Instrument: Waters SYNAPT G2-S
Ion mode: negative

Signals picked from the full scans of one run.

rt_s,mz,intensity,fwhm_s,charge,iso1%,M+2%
998,313.235,6.6e2,209,-,-,-
998,250.963,6.0e2,206,-,-,-
998,239.132,5.1e2,254,-,-,-
998,395.232,4.2e2,168,-,-,-
998,405.254,4.0e2,248,-,-,-
998,315.192,4.0e2,49,-,-,-
998,333.201,3.7e2,212,-,-,-
998,445.129,3.2e2,78,-,-,-
998,287.222,3.2e2,107,-,-,-
998,979.598,3.2e2,23,-,-,-
998,285.133,2.9e2,47,-,-,-
1001,137.035,1.6e3,280,-,-,-
1001,878.596,1.5e3,93,1,57,-
1001,759.667,9.0e2,15,-,-,-
1001,785.678,7.4e2,15,-,-,-
1001,658.359,5.6e2,69,-,-,-
1001,156.990,5.6e2,229,-,-,-
1001,936.779,4.9e2,12,-,-,-
1001,401.110,4.7e2,215,-,-,-
1001,479.353,4.3e2,142,-,-,-
1001,167.116,4.2e2,226,-,-,-
1001,974.792,3.8e2,18,-,-,-
1001,441.184,3.7e2,331,-,-,-
1004,934.768,5.3e2,34,-,-,-
1004,198.974,4.6e2,148,-,-,-
1004,377.149,4.0e2,110,-,-,-
1004,223.138,3.7e2,130,-,-,-
1004,319.224,3.5e2,55,-,-,-
1004,310.143,3.4e2,15,-,-,-
1004,570.309,2.9e2,35,-,-,-
1007,281.175,6.2e2,232,-,-,-
1007,202.036,5.8e2,321,-,-,-
1007,962.794,5.3e2,26,1,92,-
1007,337.232,5.1e2,181,-,-,-
1007,544.283,4.2e2,142,-,-,-
1007,194.054,4.0e2,309,-,-,-
1007,257.214,3.9e2,209,-,-,-
1007,655.380,3.4e2,47,-,-,-
1007,952.774,3.4e2,17,1,85,-
1007,808.566,3.2e2,78,-,-,-
